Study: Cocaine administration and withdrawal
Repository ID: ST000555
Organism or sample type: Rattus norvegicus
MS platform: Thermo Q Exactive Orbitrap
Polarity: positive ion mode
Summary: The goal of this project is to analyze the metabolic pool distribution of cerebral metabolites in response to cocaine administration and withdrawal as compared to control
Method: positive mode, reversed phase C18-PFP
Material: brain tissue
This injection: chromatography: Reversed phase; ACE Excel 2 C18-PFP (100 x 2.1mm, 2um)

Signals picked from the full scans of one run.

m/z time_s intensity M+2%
841.4 182 6.8e4 -
815.2 182 6.4e4 -
710.2 182 5.7e4 -
899.1 182 5.6e4 -
688.6 182 5.5e4 -
584.1 182 5.3e4 -
636.4 182 5.1e4 -
856.5 182 4.3e4 -
864.5 182 4.2e4 -
720.3 182 4.0e4 -
253.4 182 3.9e4 -
248.2 182 3.5e4 -
963.7 182 3.2e4 -
848.1 182 3.1e4 -
801.9 182 1.0e5 -
711.4 182 9.9e4 -
607.4 182 7.1e4 -
611.7 182 6.7e4 -
583.5 182 6.4e4 -
280.3 182 5.8e4 -
948.0 182 4.8e4 -
903.8 182 3.9e4 -
838.8 182 3.9e4 -
693.5 182 3.8e4 -
941.9 182 3.6e4 -
874.4 182 3.6e4 -
738.4 182 3.6e4 -
544.8 182 3.3e4 -
718.9 182 3.2e4 -
620.2 182 3.2e4 -
989.3 182 3.1e4 -
513.3 182 3.1e4 -
762.6 183 6.3e4 -
545.9 183 5.7e4 -
792.7 183 5.2e4 -
926.3 183 4.5e4 -
908.5 183 4.3e4 -
660.7 183 4.0e4 -
462.4 183 4.0e4 -
627.2 183 3.8e4 -
676.3 183 3.5e4 -
938.7 183 3.5e4 -
950.4 183 3.0e4 -
216.2 183 9.1e4 -
753.8 183 7.8e4 -
618.0 183 7.6e4 -
661.4 183 6.5e4 -
346.3 183 6.3e4 -
608.3 183 5.7e4 -
347.3 183 4.8e4 -
273.3 183 4.3e4 -
765.1 183 4.3e4 -
970.5 183 4.1e4 -
982.7 183 4.1e4 -
984.1 183 4.0e4 -
926.8 183 3.9e4 -
924.0 183 3.6e4 -
913.6 183 3.6e4 -
225.2 183 3.5e4 -
678.7 183 1.0e5 -
897.4 183 1.0e5 -
211.2 183 7.6e4 -
629.0 183 6.3e4 -
931.6 183 5.6e4 -
707.7 183 5.4e4 -
566.5 183 4.8e4 -
920.7 183 4.7e4 -
662.9 183 4.6e4 -
760.4 183 3.9e4 -
904.5 183 3.8e4 -
472.1 183 3.8e4 -
740.2 183 3.7e4 -
554.2 183 3.7e4 -
274.2 183 3.5e4 -
961.4 183 3.3e4 -
701.1 183 3.1e4 -
898.1 184 8.2e4 -
778.2 184 6.9e4 -
629.9 184 4.6e4 -
802.9 184 4.2e4 -
358.2 184 4.0e4 -
690.6 184 3.6e4 -
841.8 184 3.5e4 -
577.3 184 3.2e4 -
852.0 184 7.1e4 -
692.8 184 6.2e4 -
769.5 184 5.0e4 -
731.2 184 4.0e4 -
782.4 184 3.6e4 -
652.7 184 3.5e4 -
724.7 184 3.5e4 -
709.8 184 3.4e4 -
922.1 184 3.0e4 -
548.5 185 1.4e5 -
641.6 185 1.3e5 -
715.0 185 1.0e5 -
783.6 185 7.5e4 -
773.0 185 6.9e4 -
697.2 185 6.8e4 -
780.2 185 6.2e4 -
780.8 185 6.2e4 -
720.7 185 5.8e4 -
802.3 185 5.5e4 -
743.1 185 5.0e4 -
670.4 185 4.5e4 -
523.6 185 4.1e4 -
654.3 185 3.9e4 -
721.4 185 3.8e4 -
951.4 185 3.4e4 -
699.6 185 3.4e4 -
998.9 185 3.2e4 -
965.7 185 3.1e4 -
854.8 185 1.1e5 -
776.5 185 9.7e4 -
772.4 185 9.5e4 -
789.1 185 8.5e4 -
774.7 185 7.4e4 -
784.1 185 7.2e4 -
616.3 185 6.4e4 -
674.8 185 6.2e4 -
831.2 185 4.5e4 -
826.4 185 4.4e4 -
627.6 185 4.4e4 -
932.1 185 4.1e4 -
547.4 185 3.9e4 -
523.2 185 3.8e4 -
739.0 185 3.8e4 -
540.4 185 3.7e4 -
849.3 185 3.6e4 -
749.0 185 3.4e4 -
659.9 185 3.3e4 -
697.6 185 9.5e4 -
777.2 185 8.5e4 -
641.1 185 8.5e4 -
958.6 185 7.3e4 -
104.2 185 4.7e4 -
820.8 185 4.3e4 -
702.0 185 3.7e4 -
741.0 185 3.6e4 -
869.4 185 3.2e4 -
742.1 186 1.1e5 -
578.6 186 9.6e4 -
781.4 186 6.3e4 -
592.4 186 5.6e4 -
867.3 186 4.2e4 -
860.3 186 3.8e4 -
332.3 186 3.7e4 -
232.2 186 3.5e4 -
481.5 186 3.3e4 -
864.9 186 3.2e4 -
788.3 186 9.0e4 -
733.5 186 7.7e4 -
348.2 186 7.0e4 -
821.4 186 6.9e4 -
621.5 186 4.6e4 -
307.4 186 4.6e4 -
856.3 186 4.5e4 -
983.6 186 3.6e4 -
264.3 186 3.1e4 -
490.3 186 3.1e4 -
803.9 186 3.1e4 -
279.3 187 1.4e5 -
795.3 187 7.2e4 -
611.0 187 4.2e4 -
620.8 187 4.0e4 -
749.7 187 4.0e4 -
873.6 187 3.4e4 -
775.4 187 8.3e4 -
275.1 187 6.6e4 -
931.3 187 5.1e4 -
623.0 187 4.9e4 -
685.0 187 3.4e4 -
669.4 187 3.4e4 -
834.7 187 3.3e4 -
536.5 187 3.1e4 -
585.7 187 1.4e5 -
828.9 187 8.5e4 -
771.6 187 8.2e4 -
809.9 187 5.0e4 -
619.9 187 4.6e4 -
653.5 187 4.2e4 -
807.4 187 3.4e4 -
650.7 188 1.0e5 -
738.0 188 7.2e4 -
702.7 188 6.2e4 -
774.0 188 4.7e4 -
604.0 188 4.3e4 -
906.5 188 4.0e4 -
626.0 188 3.4e4 -
537.3 188 3.2e4 -
659.6 188 9.2e4 -
784.9 188 5.9e4 -
712.0 188 4.3e4 -
695.5 188 3.8e4 -
613.8 188 3.7e4 -
833.2 188 3.7e4 -
972.9 188 3.6e4 -
785.8 189 1.1e5 -
606.1 189 1.0e5 -
798.6 189 8.9e4 -
652.3 189 7.4e4 -
837.5 189 6.2e4 -
588.3 189 6.1e4 -
804.9 189 5.1e4 -
857.7 189 4.6e4 -
639.3 189 4.2e4 -
854.1 189 3.6e4 -
861.4 189 3.4e4 -
505.3 189 3.4e4 -
835.5 189 3.2e4 -
454.9 189 1.2e5 -
785.4 189 9.5e4 -
283.9 189 9.4e4 -
138.2 189 8.1e4 -
568.5 189 7.3e4 -
827.8 189 7.2e4 -
636.8 189 7.2e4 -
567.5 189 7.1e4 -
751.3 189 6.9e4 -
691.9 189 6.8e4 -
171.0 189 6.5e4 -
173.1 189 6.0e4 -
890.3 189 5.3e4 -
658.5 189 5.1e4 -
348.2 189 5.0e4 -
155.1 189 4.8e4 -
686.5 189 4.8e4 -
734.2 189 4.7e4 -
759.8 189 4.5e4 -
671.8 189 4.5e4 -
908.7 189 4.0e4 -
156.1 189 3.9e4 -
565.6 189 3.9e4 -
285.1 189 3.7e4 -
656.6 189 3.5e4 -
450.8 189 3.5e4 -
747.2 189 3.2e4 -
810.6 189 1.3e5 -
993.1 189 8.5e4 -
768.8 189 5.7e4 -
651.5 189 5.5e4 -
569.1 189 4.7e4 -
753.6 189 4.6e4 -
822.1 189 4.5e4 -
696.2 189 4.5e4 -
680.5 189 4.2e4 -
670.1 189 4.0e4 -
868.9 189 3.6e4 -
961.9 189 3.5e4 -
936.5 189 3.3e4 -
662.4 190 1.2e5 -
780.8 190 5.0e4 -
852.5 190 5.0e4 -
944.2 190 4.4e4 -
830.6 190 4.4e4 -
506.3 190 4.2e4 -
304.1 190 4.2e4 -
716.2 190 1.1e5 -
564.3 190 7.8e4 -
708.0 190 7.2e4 -
597.3 190 5.8e4 -
773.6 190 4.8e4 -
565.1 190 4.8e4 -
779.6 190 4.7e4 -
736.1 190 3.9e4 -
941.6 190 3.5e4 -
929.9 190 3.1e4 -
293.2 191 1.4e5 -
894.9 191 1.2e5 -
716.5 191 1.0e5 -
847.6 191 5.8e4 -
584.7 191 5.2e4 -
754.7 191 5.1e4 -
694.9 191 4.4e4 -
297.4 191 3.6e4 -
748.4 191 6.3e4 -
561.5 191 4.6e4 -
594.3 191 4.5e4 -
692.8 191 4.4e4 -
277.1 191 3.5e4 -
767.8 191 3.4e4 -
842.2 191 3.3e4 -
719.9 191 1.4e5 -
959.4 191 1.1e5 29
249.2 191 7.1e4 -
172.2 191 5.2e4 -
216.2 191 4.2e4 -
841.0 191 3.5e4 -
593.4 191 3.3e4 -
825.0 191 3.1e4 -
736.6 192 1.2e5 -
769.5 192 1.1e5 -
754.2 192 4.0e4 -
779.1 192 3.4e4 -
805.3 192 3.2e4 -
228.2 192 3.1e4 -
878.6 192 5.5e4 -
981.2 192 4.7e4 -
661.6 192 4.2e4 -
503.2 192 4.0e4 -
826.6 192 3.9e4 -
862.0 192 3.7e4 -
577.2 192 3.3e4 -
665.6 192 3.1e4 -
319.3 193 9.4e4 -
263.3 193 7.5e4 -
718.8 193 4.4e4 -
359.2 193 4.0e4 -
644.7 193 3.6e4 -
642.5 193 3.5e4 -
732.6 193 4.3e4 -
882.0 193 4.1e4 -
799.2 193 3.3e4 -
755.8 193 3.2e4 -
721.2 194 4.9e4 -
232.1 194 4.6e4 -
723.4 194 4.0e4 -
947.7 194 3.9e4 -
362.2 194 3.8e4 -
726.3 194 3.6e4 -
179.3 194 3.6e4 -
815.5 194 3.4e4 -
361.2 194 3.4e4 -
988.0 194 3.3e4 -
159.1 194 9.4e4 -
881.3 194 6.4e4 -
698.2 194 5.4e4 -
873.9 194 3.8e4 -
724.6 194 3.8e4 -
687.2 194 3.4e4 -
677.6 194 3.4e4 -
733.5 194 3.3e4 -
908.4 194 3.1e4 -
762.8 194 1.1e5 -
785.4 194 1.0e5 -
901.5 194 7.1e4 -
616.8 194 6.5e4 -
219.0 194 5.0e4 -
923.9 194 4.4e4 -
809.0 194 3.6e4 -
704.3 194 3.5e4 -
620.9 194 3.4e4 -
939.0 194 3.0e4 -
763.2 195 7.5e4 -
718.2 195 6.8e4 -
698.7 195 5.4e4 -
905.2 195 4.8e4 -
496.3 195 4.2e4 -
923.3 195 4.2e4 -
789.2 195 3.8e4 -
625.8 195 3.4e4 -
649.1 195 3.0e4 -
938.6 195 5.2e4 -
903.8 195 4.2e4 -
705.1 195 3.7e4 -
747.4 195 3.3e4 -
495.3 195 3.2e4 -
672.2 195 3.2e4 -
848.7 195 3.1e4 -
892.6 196 8.6e4 -
550.4 196 3.5e4 -
315.2 196 5.6e4 -
813.8 196 3.6e4 -
729.9 196 3.4e4 -
994.4 197 1.1e5 28
669.0 197 5.7e4 -
664.3 197 5.7e4 -
723.9 197 3.1e4 -
546.8 197 4.7e4 -
861.2 197 4.4e4 -
328.3 197 3.5e4 -
334.2 197 3.2e4 -
689.0 197 3.2e4 -
783.0 197 3.1e4 -
194.1 197 4.9e4 -
177.0 197 4.5e4 -
759.6 198 4.6e4 -
192.1 198 4.5e4 -
763.8 198 3.7e4 -
791.4 198 3.0e4 -
248.1 198 5.4e4 -
638.5 198 5.4e4 -
759.3 198 4.8e4 -
247.3 198 3.6e4 -
291.2 198 3.4e4 -
893.9 198 3.2e4 -
740.8 199 8.8e4 -
764.7 199 5.2e4 -
213.1 199 4.9e4 -
744.0 199 4.4e4 -
798.1 199 1.3e5 -
218.2 199 7.5e4 -
638.8 199 6.5e4 -
303.3 199 6.0e4 -
338.4 199 3.2e4 -
632.6 200 4.5e4 -
206.2 200 3.2e4 -
462.4 200 4.9e4 -
914.5 200 4.4e4 -
463.2 200 3.6e4 -
